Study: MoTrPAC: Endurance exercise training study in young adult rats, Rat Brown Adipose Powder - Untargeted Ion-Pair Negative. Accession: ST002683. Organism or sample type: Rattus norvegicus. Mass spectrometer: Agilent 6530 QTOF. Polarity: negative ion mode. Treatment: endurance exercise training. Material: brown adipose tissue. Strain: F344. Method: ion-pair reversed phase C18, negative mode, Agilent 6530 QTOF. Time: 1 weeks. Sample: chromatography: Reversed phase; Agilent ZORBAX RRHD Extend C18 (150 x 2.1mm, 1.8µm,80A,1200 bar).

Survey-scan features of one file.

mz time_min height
514.982 7.04 2.6e3
253.010 7.04 2.6e3
96.970 7.06 6.0e3
274.992 7.06 3.4e3
383.984 7.06 2.6e3
310.203 7.06 2.5e3
236.948 7.06 2.5e3
534.920 7.06 2.0e3
236.971 7.07 5.8e3
305.023 7.07 5.6e3
358.946 7.07 5.1e3
316.979 7.07 4.6e3
229.012 7.07 4.5e3
416.981 7.07 3.4e3
598.955 7.07 2.5e3
318.972 7.07 2.4e3
446.959 7.07 2.1e3
398.982 7.09 7.2e3
463.012 7.09 6.4e3
282.958 7.09 4.1e3
516.955 7.09 3.5e3
219.978 7.09 2.8e3
511.015 7.09 2.4e3
334.977 7.09 2.3e3
276.941 7.10 5.6e3
480.985 7.10 4.9e3
387.025 7.10 3.9e3
356.994 7.10 3.3e3
474.969 7.10 3.1e3
143.991 7.10 3.0e3
482.981 7.10 2.8e3
176.988 7.10 2.8e3
311.015 7.10 2.4e3
340.996 7.12 8.2e3
505.001 7.12 7.0e3
498.983 7.12 5.1e3
115.920 7.12 4.2e3
440.961 7.12 3.5e3
522.964 7.12 3.3e3
99.926 7.12 3.2e3
243.028 7.12 3.2e3
580.984 7.12 3.1e3
100.934 7.12 3.1e3
456.995 7.12 2.8e3
117.929 7.12 2.8e3
131.945 7.12 2.5e3
347.012 7.12 2.5e3
469.029 7.12 2.2e3
556.968 7.12 2.2e3
376.923 7.12 2.1e3
61.989 7.14 1.0e4
132.924 7.14 6.3e3
374.993 7.14 4.4e3
714.165 7.14 4.4e3
119.947 7.14 3.2e3
587.001 7.14 2.8e3
223.020 7.14 2.5e3
134.895 7.14 2.5e3
300.983 7.14 2.2e3
89.025 7.14 2.0e3
178.018 7.15 3.9e3
726.040 7.15 3.6e3
856.097 7.15 2.8e3
782.060 7.17 1.0e4
922.131 7.17 6.5e3
954.614 7.17 5.4e3
774.099 7.17 5.3e3
969.184 7.17 3.7e3
1086.137 7.17 3.2e3
906.134 7.17 3.1e3
468.129 7.17 2.8e3
800.024 7.17 2.4e3
832.100 7.17 2.3e3
794.173 7.17 2.3e3
880.032 7.17 2.1e3
698.078 7.19 9.4e3
763.032 7.19 9.1e3
892.121 7.19 7.3e3
1013.633 7.19 3.8e3
681.074 7.19 2.5e3
943.621 7.19 2.1e3
1059.189 7.19 2.0e3
963.151 7.22 2.7e3
551.044 7.22 2.0e3
762.074 7.24 7.9e3
356.059 7.24 4.2e3
700.074 7.24 3.7e3
982.150 7.24 3.2e3
408.012 7.24 3.2e3
951.606 7.24 2.7e3
699.082 7.24 2.3e3
960.593 7.24 2.0e3
1012.631 7.25 9.2e3
576.031 7.25 8.0e3
559.027 7.25 4.0e3
319.044 7.25 3.1e3
1023.621 7.25 2.9e3
655.998 7.25 2.8e3
944.116 7.25 2.5e3
955.617 7.25 2.1e3
